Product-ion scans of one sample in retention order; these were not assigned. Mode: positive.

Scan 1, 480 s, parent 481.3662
115.1100,18; 117.0909,7; 130.1219,6; 175.1158,8; 177.1141,18;
212.1620,6; 223.1290,18; 224.1322,8; 225.1131,11; 233.1751,7;
239.1479,8; 260.0827,6; 264.2039,6; 271.2313,6; 282.2482,8;
312.2985,8; 343.1500,6; 349.2515,6; 407.2867,8; 419.3795,6;
425.3318,6; 442.3182,6; 446.2725,6; 463.3899,19; 478.5206,6;
479.2628,6; 479.3585,34; 481.3655,100

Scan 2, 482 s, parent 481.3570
95.0871,22; 99.0781,21; 115.1135,27; 117.0887,28; 128.1035,21;
133.0850,63; 163.0854,31; 171.2209,22; 173.1517,27; 175.1305,21;
208.1017,22; 212.1696,25; 233.1754,28; 243.2120,29; 268.2670,28;
270.1950,25; 291.2157,27; 293.2114,25; 311.2987,41; 317.1899,25;
350.2607,26; 369.2635,23; 405.3377,22; 463.3601,25; 463.4010,100;
464.4055,37; 479.2808,22; 479.3333,81

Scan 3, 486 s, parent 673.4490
104.0701,2; 125.0980,3; 127.0409,2; 175.1327,3; 179.1375,2;
195.1029,2; 197.1078,2; 227.1290,2; 239.0766,3; 239.1243,3;
247.1333,2; 250.1546,2; 295.2199,2; 311.2912,4; 317.1774,2;
349.1869,3; 351.1816,2; 354.3359,3; 389.1743,5; 401.2348,2;
417.2321,2; 527.3241,3; 555.4235,7; 615.4390,13; 616.4497,4;
671.4219,2; 671.4642,2; 673.4484,100

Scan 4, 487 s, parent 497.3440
99.0791,2; 115.0752,2; 131.1183,2; 149.0687,2; 161.1303,2;
163.1150,3; 167.1122,2; 179.1378,2; 183.1361,2; 191.1066,2;
219.1022,2; 221.1319,2; 226.1544,2; 229.1998,2; 242.1734,2;
243.2249,2; 251.1725,3; 301.2766,2; 308.2286,2; 355.2581,2;
392.2079,2; 415.8324,2; 459.3172,3; 494.3443,2; 494.4766,2;
495.3384,18; 495.8332,6; 497.3441,100

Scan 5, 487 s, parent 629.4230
87.0418,44; 101.0580,42; 171.1100,71; 176.1080,44; 185.1300,38;
202.1644,58; 217.1228,51; 228.0736,46; 233.1255,49; 238.9240,38;
241.1467,42; 255.1732,60; 309.2916,47; 319.1893,53; 323.1002,42;
333.2090,48; 345.2525,46; 363.1693,57; 364.1699,41; 411.3633,72;
475.2745,62; 511.4117,100; 516.3901,39; 551.4658,39; 583.3534,40;
609.4988,51; 626.4202,47; 627.4496,44

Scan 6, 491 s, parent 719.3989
117.0912,1; 155.1755,2; 177.1098,2; 180.1345,2; 221.1446,1;
235.1060,1; 246.1915,1; 251.1180,2; 288.1614,1; 335.3092,1;
340.0457,1; 350.1761,1; 407.2598,1; 425.2741,1; 441.2576,1;
465.2710,1; 477.3434,2; 555.4368,2; 556.4400,1; 570.3904,1;
599.4481,10; 600.4429,3; 639.4302,1; 639.4845,2; 715.4359,1;
716.4753,2; 717.4920,5; 719.3975,100

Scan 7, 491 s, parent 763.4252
115.0756,1; 127.0693,1; 159.1162,2; 203.1480,1; 253.1424,2;
309.1381,2; 310.1299,1; 330.1588,2; 337.1037,2; 338.2579,2;
342.2833,2; 361.2168,1; 379.3107,1; 411.2823,1; 417.2473,1;
421.2312,2; 441.2033,2; 463.3566,2; 467.4031,2; 493.3058,2;
577.4294,2; 643.4778,16; 644.4959,4; 683.5525,2; 747.5765,2;
760.4833,2; 761.5013,6; 763.4240,100

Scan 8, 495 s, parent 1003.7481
115.1117,21; 116.1170,5; 117.0902,14; 159.1385,2; 173.1535,100;
174.1556,11; 175.1318,8; 175.1529,2; 189.1456,2; 191.1643,7;
231.1637,2; 231.1954,52; 232.1965,10; 233.1682,4; 247.1872,2;
249.2037,11; 289.2373,21; 291.2177,6; 307.2515,6; 347.2768,9;
365.2793,4; 405.3222,5; 408.2999,2; 423.3274,3; 465.3509,2;
483.3574,2; 521.4076,2; 640.4689,2

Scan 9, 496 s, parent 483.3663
97.0280,15; 109.1010,15; 123.0791,16; 125.0600,13; 139.0508,12;
169.0868,17; 183.1033,9; 193.1332,14; 195.1455,11; 221.1564,9;
229.1992,12; 235.2085,13; 244.1610,20; 251.1209,9; 257.1099,14;
269.1541,10; 270.1617,10; 279.1507,11; 289.2436,10; 295.1407,14;
310.9954,10; 311.1454,12; 337.2986,15; 361.2331,9; 441.3462,16;
481.1914,9; 481.3680,100; 483.3608,97

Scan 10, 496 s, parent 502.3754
95.0881,4; 97.1013,4; 99.0819,7; 101.0961,9; 115.0759,9;
115.1112,69; 116.1144,15; 117.0912,100; 118.0947,5; 137.1053,4;
157.1241,4; 173.1533,41; 174.1587,5; 175.1342,54; 176.1320,10;
231.2000,6; 233.1738,40; 234.1792,11; 291.2182,17; 309.2375,4;
349.2584,11; 367.2630,9; 391.2560,4; 407.3008,6; 425.3018,4;
465.3670,4; 467.4023,4; 499.3997,5

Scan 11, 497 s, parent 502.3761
99.0787,8; 108.0894,4; 115.0768,6; 115.1114,33; 116.1133,3;
117.0901,100; 118.0899,4; 135.1020,3; 173.1123,4; 173.1543,38;
174.1550,8; 175.1306,71; 176.1323,4; 210.0838,3; 215.1609,3;
217.1787,3; 233.1718,30; 234.1745,6; 261.1419,3; 289.2436,4;
291.2158,12; 292.2238,4; 349.2546,5; 367.2671,4; 407.2963,7;
465.3304,3; 499.3914,5; 500.3966,5

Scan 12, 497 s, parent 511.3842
81.0295,10; 115.1102,64; 116.1168,6; 117.0893,43; 118.0916,7;
173.1523,86; 175.1324,32; 193.1413,6; 214.1560,16; 229.2150,43;
230.2194,5; 231.1969,27; 233.1731,48; 243.1727,4; 257.2460,100;
258.2539,16; 273.1655,4; 289.2389,6; 291.2149,12; 307.2520,5;
347.2753,10; 369.2621,5; 427.2977,6; 429.2712,8; 445.3161,4;
483.3533,5; 503.3534,4; 509.3760,5

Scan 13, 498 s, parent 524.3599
81.0294,3; 115.1115,12; 117.0883,5; 173.1545,20; 174.1576,6;
175.1271,3; 191.1842,4; 193.1180,3; 197.1058,3; 209.1126,3;
214.1608,3; 215.1369,3; 231.1987,7; 233.1787,3; 250.1823,3;
251.2714,2; 254.2784,3; 265.0215,3; 267.2610,3; 275.1799,3;
301.2261,3; 301.3061,4; 331.2176,4; 439.3724,3; 487.4510,3;
521.3755,9; 521.4494,5; 524.3583,100

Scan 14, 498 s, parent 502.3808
99.0773,5; 101.0947,8; 115.0748,8; 115.1126,67; 116.0814,4;
116.1119,7; 117.0910,100; 118.0921,8; 157.1219,4; 159.1428,6;
173.1536,48; 174.1583,5; 175.1319,85; 176.1340,9; 180.1125,4;
189.1468,4; 231.1595,4; 231.1949,8; 233.1737,31; 234.1783,19;
291.2160,22; 292.2241,12; 349.2582,11; 350.2516,5; 407.3065,5;
408.3041,4; 499.3983,7; 500.3981,5

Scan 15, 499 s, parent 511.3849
81.0316,13; 89.0592,5; 101.0953,11; 115.0746,6; 115.1111,71;
117.0903,49; 173.1535,100; 174.1571,14; 175.1320,33; 185.1335,12;
214.1520,8; 231.1956,42; 232.1945,5; 233.1755,27; 249.2017,7;
272.1935,6; 289.2333,6; 291.2141,8; 307.2473,10; 311.2286,9;
347.2753,6; 349.2563,5; 407.2973,6; 427.3064,6; 429.2808,7;
487.3223,5; 503.3544,5; 509.3752,7

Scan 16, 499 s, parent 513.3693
81.0315,18; 82.0350,9; 101.0957,11; 115.0750,5; 115.1113,72;
117.0907,70; 118.0958,5; 173.1533,100; 174.1559,10; 175.1317,19;
176.1344,6; 185.1327,6; 214.1511,13; 231.1957,45; 232.1969,8;
233.1749,35; 249.2100,6; 289.2361,6; 291.2191,5; 307.2527,6;
327.2151,5; 347.2829,8; 369.2574,8; 387.2720,7; 427.3003,6;
429.2852,13; 445.3204,8; 503.3665,9

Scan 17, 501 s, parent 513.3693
81.0316,26; 99.0453,26; 101.0886,18; 102.0592,15; 115.1097,29;
117.0927,24; 149.0958,13; 163.1064,17; 173.1514,100; 175.1416,22;
176.1362,19; 181.1219,18; 187.1101,16; 195.1044,16; 221.1496,13;
231.1889,20; 233.1773,13; 247.1710,16; 255.1215,19; 263.1568,13;
267.2278,16; 273.1758,19; 289.2440,28; 307.2576,16; 349.2563,18;
371.2167,13; 381.7915,17; 413.3644,16

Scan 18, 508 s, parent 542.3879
81.0300,14; 101.0951,6; 115.1109,74; 116.1151,9; 117.0899,61;
118.0931,9; 173.1534,100; 174.1566,19; 175.1306,50; 185.1336,17;
214.1542,11; 231.1935,29; 232.2010,5; 233.1732,29; 243.1751,13;
243.2296,23; 271.2622,55; 272.2637,10; 289.2392,17; 291.2171,15;
347.2742,7; 369.2591,10; 371.2426,6; 387.2701,7; 407.3001,9;
427.2993,8; 429.2802,12; 487.3233,6

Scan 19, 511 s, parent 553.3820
115.1123,7; 141.0886,2; 173.1523,10; 175.1324,2; 213.1645,2;
214.1595,6; 231.1927,4; 243.1731,3; 272.1965,2; 273.1625,2;
285.3031,2; 339.2439,2; 359.2566,2; 371.2356,2; 429.2825,2;
447.2946,2; 550.4106,2; 550.9026,6; 551.2916,2; 551.3906,4;
551.6373,4; 553.3811,100

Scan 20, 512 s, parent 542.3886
81.0311,10; 99.0795,10; 101.0969,10; 115.1111,100; 117.0901,66;
118.0932,10; 173.1535,99; 175.1324,47; 214.1558,10; 231.1924,21;
233.1722,47; 243.2297,14; 244.2350,7; 271.2626,58; 272.2607,9;
283.2791,8; 291.2176,13; 307.2461,13; 311.2153,7; 313.1955,11;
347.2720,12; 369.2587,9; 371.2345,13; 389.2461,8; 427.3019,10;
429.2755,7; 445.3033,8; 487.3370,13

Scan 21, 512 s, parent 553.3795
100.0856,20; 101.0692,16; 101.0987,19; 115.0722,17; 115.1135,85;
116.1133,26; 124.0868,15; 173.1549,40; 177.0921,26; 199.0387,16;
207.0947,17; 214.1522,37; 227.1608,18; 243.1783,25; 262.1831,15;
280.2621,20; 289.2366,27; 297.2936,17; 372.0951,16; 413.3231,21;
431.2546,16; 449.3170,17; 525.3564,16; 535.4349,17; 550.4254,16;
551.4808,17; 551.6279,18; 553.3871,100

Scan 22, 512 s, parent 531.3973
97.0970,4; 99.0818,5; 101.0989,8; 102.1010,5; 115.0745,7;
115.1106,58; 117.0897,100; 118.0955,10; 173.1519,99; 175.1311,84;
176.1382,10; 191.1258,4; 231.1557,4; 231.1984,8; 233.1729,39;
234.1777,10; 244.1485,6; 283.2626,6; 284.2235,4; 289.2375,4;
291.2150,31; 292.2069,5; 325.0851,4; 325.1631,4; 344.2185,5;
349.2618,15; 407.3020,9; 465.3446,4

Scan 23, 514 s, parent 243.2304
95.0518,10; 95.0828,15; 99.0692,8; 117.0899,8; 137.0993,14;
143.1058,11; 145.0811,9; 151.1122,14; 162.9033,9; 167.1055,9;
215.2038,5; 236.9971,6; 243.2276,100

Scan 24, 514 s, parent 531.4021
105.0021,17; 115.0730,40; 115.1131,69; 117.0917,42; 118.1196,17;
123.0837,26; 157.1119,20; 163.1399,20; 173.1569,100; 174.1487,14;
175.1380,40; 176.1381,22; 182.1289,23; 184.1001,17; 190.1727,20;
191.1779,44; 211.0906,15; 215.1309,15; 233.1780,74; 239.1794,24;
242.0049,16; 251.0476,15; 259.1534,14; 269.2425,20; 291.2253,16;
425.3141,14; 513.4363,14; 529.2612,16

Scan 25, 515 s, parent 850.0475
159.1217,2; 163.9431,2; 175.9855,2; 185.9493,3; 227.1441,2;
227.9284,4; 245.9435,3; 273.2130,2; 287.9941,2; 299.9241,5;
359.9444,3; 388.9940,3; 431.9405,3; 451.9512,4; 469.9706,2;
471.9703,3; 493.9785,2; 523.9418,2; 543.9650,4; 563.9635,5;
655.9930,4; 675.9850,18; 695.9767,2; 796.4430,2; 808.0016,100;
809.0044,14; 809.9882,2; 850.0443,37

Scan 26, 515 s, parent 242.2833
137.9693,57; 156.9911,68; 166.1295,50; 167.0691,52; 193.0005,49;
202.9865,12; 207.1351,100

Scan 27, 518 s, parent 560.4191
97.0986,2; 99.0808,2; 101.0957,6; 115.0734,11; 115.1114,56;
116.1151,6; 117.0908,100; 118.0933,6; 135.1009,2; 157.1270,5;
159.1378,5; 173.1127,3; 173.1528,70; 174.1570,10; 175.1327,76;
176.1348,7; 231.1571,3; 231.1945,10; 233.1748,36; 234.1721,4;
251.1796,2; 291.2150,18; 292.2231,3; 309.2233,2; 349.2553,9;
407.2986,5; 465.3492,3; 483.3478,3

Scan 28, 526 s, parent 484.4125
111.1135,15; 138.1339,11; 139.0739,13; 147.1197,14; 157.0891,10;
185.1615,9; 195.1731,16; 199.1653,12; 203.1794,16; 241.1423,13;
253.1862,23; 260.2379,8; 273.2670,12; 276.1938,4; 293.2675,20;
325.9679,4; 357.3332,10; 360.3214,9; 378.3908,10; 426.3934,11;
443.2946,7; 444.4008,9; 448.1976,7; 466.3672,13; 482.2467,9;
484.4106,100

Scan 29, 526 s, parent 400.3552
95.0823,55; 109.1031,75; 123.1149,62; 127.1111,64; 139.0797,78;
139.1142,64; 141.0907,78; 149.1327,74; 153.0533,72; 159.1088,64;
189.1648,43; 191.1768,51; 199.0695,79; 200.0886,65; 203.1211,76;
221.1143,54; 230.1864,67; 250.2232,100; 251.1835,82; 277.2884,54;
299.1608,56; 312.2270,65; 339.1791,60; 342.9962,51; 352.3953,40;
366.3218,52; 383.4023,93; 385.2348,58

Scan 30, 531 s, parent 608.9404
115.0728,7; 115.1119,27; 118.0952,6; 173.1535,100; 175.1318,8;
185.1351,8; 211.1348,6; 214.1512,10; 231.1927,30; 233.1750,15;
243.1775,13; 272.1987,24; 272.6992,19; 299.2906,7; 301.2156,7;
301.7198,8; 325.2709,6; 359.2597,6; 369.2574,13; 405.3206,6;
543.3840,7; 563.3945,9; 600.9363,7; 608.9459,48

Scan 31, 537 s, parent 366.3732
95.0863,38; 98.0667,22; 107.0869,15; 110.0940,16; 111.1120,21;
121.0985,13; 123.1140,16; 135.1185,18; 159.1186,15; 163.1456,16;
177.0869,16; 183.1129,23; 185.1258,19; 211.1518,15; 249.1551,15;
253.2489,11; 265.2481,13; 266.0932,12; 285.2563,15; 293.2836,18;
307.1648,11; 321.2091,12; 322.3139,12; 329.1704,15; 349.3442,38;
350.3522,13; 364.2698,12; 366.3687,100

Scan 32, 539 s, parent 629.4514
81.0312,6; 101.0960,6; 115.0743,13; 115.1112,65; 117.0912,60;
118.0935,5; 157.1183,4; 159.1378,6; 173.1521,100; 174.1555,11;
175.1324,50; 176.1369,5; 185.1348,9; 214.1527,14; 231.1945,28;
233.1750,48; 234.1774,9; 243.1754,8; 272.1992,5; 289.2353,10;
291.2148,16; 347.2808,6; 349.2574,9; 369.2635,5; 387.2715,5;
407.3018,7; 429.2826,7; 487.3212,4

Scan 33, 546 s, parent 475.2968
91.0556,9; 98.9824,16; 124.0875,13; 163.0791,9; 164.0532,9;
167.0630,13; 176.0286,10; 197.1202,10; 205.1051,15; 251.0456,61;
252.0455,14; 269.0505,8; 307.1099,25; 309.1086,8; 359.1787,9;
363.1702,92; 364.1747,25; 365.1590,11; 400.3178,9; 413.3571,14;
419.2324,100; 420.2353,19; 421.2440,9; 456.1924,8; 460.2592,9;
473.2979,13; 473.3694,12; 473.4292,10

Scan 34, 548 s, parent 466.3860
125.1311,13; 127.1441,9; 130.1220,11; 133.0791,14; 141.1288,9;
156.1001,100; 169.0820,21; 172.1348,11; 197.1557,9; 212.1573,24;
214.1678,11; 224.0625,9; 226.0479,13; 227.0399,9; 228.0541,8;
271.2704,11; 284.1802,11; 295.2374,7; 313.2085,13; 339.3161,7;
366.3378,27; 367.3380,11; 419.4146,6; 438.3513,6; 447.3767,16;
449.4037,9; 453.1207,5; 466.3797,34

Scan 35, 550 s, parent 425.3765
85.0656,59; 99.0816,75; 105.0716,61; 107.0868,93; 121.1014,46;
129.0445,53; 135.0806,60; 135.1187,66; 137.1315,100; 143.1453,44;
165.1262,61; 170.1584,56; 175.1502,86; 183.0746,56; 203.1116,64;
205.1971,61; 221.1153,68; 225.1623,46; 249.1738,47; 254.1973,51;
259.1971,60; 275.2263,60; 299.2529,64; 324.3314,60; 350.2818,64;
393.2202,45; 399.3666,49; 423.3641,45

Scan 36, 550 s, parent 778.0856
110.1032,15; 115.0782,12; 117.0891,22; 151.1511,16; 166.1199,16;
175.1311,13; 203.1299,20; 208.0992,11; 233.1805,15; 241.2177,12;
261.1687,21; 265.1087,11; 281.2448,25; 283.2639,12; 295.2667,28;
296.2745,28; 311.2077,11; 357.9447,11; 367.3654,14; 409.9406,23;
411.3596,12; 512.3850,11; 521.9698,16; 581.9857,19; 693.9895,100;
695.9995,16; 736.0414,30; 778.0883,55

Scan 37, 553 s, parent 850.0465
87.0449,3; 97.0645,2; 115.0797,2; 117.0917,3; 173.1165,3;
173.9922,2; 174.1335,2; 175.1307,8; 233.1712,4; 240.9716,2;
245.9373,3; 251.1875,2; 291.2138,3; 299.9263,3; 311.3308,2;
319.9380,2; 411.9439,2; 451.9485,2; 523.9585,3; 543.9628,4;
563.9677,7; 583.9595,3; 655.9709,2; 675.9828,12; 808.0004,100;
809.0034,16; 810.0082,2; 850.0455,41

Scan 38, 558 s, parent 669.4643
81.0296,3; 173.1140,4; 173.1523,18; 186.1231,4; 195.1845,4;
207.0284,3; 219.1543,4; 231.2001,3; 233.1764,9; 236.2382,4;
269.1724,3; 281.1989,3; 284.2913,3; 291.2269,4; 304.2805,3;
356.0694,3; 371.2391,6; 395.2505,3; 427.3049,5; 503.3219,5;
545.3546,4; 650.6385,7; 651.6292,6; 666.4637,6; 666.9908,7;
667.0296,5; 667.4816,11; 669.4595,100

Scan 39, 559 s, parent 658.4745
81.0302,7; 115.0730,8; 115.1109,41; 116.1134,5; 117.0907,40;
118.0961,4; 173.1524,100; 174.1551,10; 175.1326,41; 214.1599,4;
231.1944,33; 232.1983,7; 233.1751,30; 243.1729,5; 244.1763,4;
249.2076,7; 272.2066,5; 289.2309,6; 289.2492,6; 291.2129,17;
349.2511,13; 367.2588,4; 371.2343,6; 407.2982,7; 427.3050,4;
429.2828,5; 485.3403,5; 503.3506,5

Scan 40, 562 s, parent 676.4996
101.0949,9; 115.0758,11; 115.1114,67; 116.1158,3; 117.0901,90;
118.0940,9; 157.1219,4; 159.1364,5; 173.1529,100; 174.1572,10;
175.1325,69; 176.1348,11; 231.1580,5; 231.1949,21; 232.1965,5;
233.1744,57; 234.1777,6; 251.1822,3; 289.2360,3; 291.2159,28;
292.2213,5; 309.2273,4; 349.2598,16; 350.2558,3; 367.2709,3;
407.2991,9; 408.2973,2; 465.3518,3

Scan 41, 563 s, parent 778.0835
87.0384,13; 98.9891,21; 101.0557,25; 162.1189,14; 165.9351,15;
175.1332,13; 183.1324,16; 207.0793,19; 230.0678,14; 255.2356,23;
283.2556,26; 286.9421,18; 311.0885,15; 318.9637,20; 337.9395,20;
449.9514,15; 495.2688,21; 521.9636,21; 536.5363,22; 551.3293,22;
618.3886,15; 693.9875,100; 696.0162,29; 710.4607,15; 713.4915,15;
736.0352,49; 737.0257,15; 778.0812,62

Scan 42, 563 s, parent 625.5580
89.0574,9; 97.1033,9; 121.1002,8; 135.1060,9; 149.1028,9;
173.1582,13; 207.1713,8; 211.9158,10; 225.9292,11; 236.2383,8;
245.9365,8; 256.1611,9; 330.0207,8; 331.2471,8; 371.3317,56;
372.3406,23; 389.2654,10; 389.3434,86; 390.3462,10; 455.9925,11;
457.9916,8; 479.0004,8; 541.0137,12; 606.6097,8; 622.0283,94;
623.0331,40; 624.0328,12; 625.5545,100

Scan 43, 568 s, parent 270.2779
86.0332,12; 97.0694,14; 115.0815,6; 126.0998,22; 151.1091,12;
153.0982,18; 191.9767,40; 210.1865,12; 214.1287,21; 243.2337,12;
251.1473,11; 251.2359,18; 252.2174,18; 270.2812,100

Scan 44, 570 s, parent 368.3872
117.0939,5; 123.0812,4; 147.1213,6; 169.1654,5; 184.0622,3;
221.1117,4; 223.1422,1; 243.2173,3; 243.2560,4; 279.2002,5;
312.1841,4; 349.3006,4; 350.2647,3; 350.3474,4; 355.0664,4;
366.2847,4; 368.3849,100

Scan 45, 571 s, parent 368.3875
88.0723,2; 97.0968,3; 109.0573,3; 116.1071,3; 161.1312,2;
171.1135,2; 183.0618,3; 193.0999,3; 195.1173,3; 223.0901,3;
227.1787,1; 237.1016,1; 243.8465,1; 249.1080,2; 253.1402,2;
253.1829,3; 257.2296,2; 259.2365,1; 266.1357,2; 270.2815,2;
272.1579,3; 309.2689,2; 322.3043,4; 351.2138,1; 355.0728,3;
366.2820,2; 368.3877,100

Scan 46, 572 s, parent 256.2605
137.1271,7; 168.1407,14; 179.1072,14; 197.0851,10; 197.1562,9;
237.1909,16; 239.1996,9; 256.2625,100

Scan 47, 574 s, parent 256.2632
99.0458,23; 137.0954,27; 172.1708,15; 196.1275,14; 256.2654,100

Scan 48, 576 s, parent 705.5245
87.0425,5; 99.0801,9; 101.0973,7; 115.0753,14; 115.1115,68;
116.1155,6; 117.0912,96; 118.0948,6; 157.1220,4; 159.1399,5;
173.1532,100; 174.1546,13; 175.1328,71; 176.1363,8; 215.1671,4;
231.1582,6; 231.1960,20; 233.1737,44; 234.1774,10; 289.2345,4;
291.2183,27; 293.2254,5; 349.2594,10; 350.2607,4; 407.2983,7;
465.3424,5; 523.3822,6; 639.4691,4

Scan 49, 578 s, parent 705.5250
99.0799,5; 101.0957,10; 115.0754,10; 115.1118,57; 116.1164,6;
117.0905,80; 118.0944,4; 157.1228,2; 159.1376,3; 173.1170,4;
173.1531,100; 174.1564,11; 175.1325,62; 176.1351,8; 231.1946,25;
232.2023,2; 233.1742,48; 234.1777,5; 281.2475,3; 289.2360,3;
291.2180,23; 292.2194,5; 349.2608,13; 350.2602,3; 367.2709,3;
407.2996,8; 465.3394,3; 523.3844,7

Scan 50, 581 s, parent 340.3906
97.0711,17; 125.1016,9; 157.1450,10; 187.1088,6; 275.1649,7;
321.3220,8; 323.1457,7; 323.3015,8; 338.2758,9; 338.3458,20;
340.3925,100

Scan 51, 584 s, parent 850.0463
87.0412,5; 117.0900,6; 173.1635,4; 175.1319,8; 175.1577,5;
175.9931,4; 207.1337,5; 231.1920,5; 233.1675,8; 236.9566,5;
256.0976,4; 291.2153,4; 292.2184,4; 349.2635,7; 411.9827,4;
419.9508,4; 431.9579,5; 432.9326,7; 523.9695,5; 543.9612,6;
563.9667,6; 564.9590,4; 675.9811,15; 676.9831,4; 790.0168,4;
808.0051,100; 808.9984,19; 850.0529,62

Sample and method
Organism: Homo sapiens
Mass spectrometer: maXis
Preparation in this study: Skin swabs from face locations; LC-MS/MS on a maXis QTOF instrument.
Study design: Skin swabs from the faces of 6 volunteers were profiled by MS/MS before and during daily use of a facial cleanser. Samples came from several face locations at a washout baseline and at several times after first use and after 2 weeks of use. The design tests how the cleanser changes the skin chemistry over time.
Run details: time: day 1, 8 hours after first use; treatment: Colgate facial cleanser; material: facial skin swab
Study: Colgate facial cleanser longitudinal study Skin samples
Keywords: Facial cleanser, skin, temporal
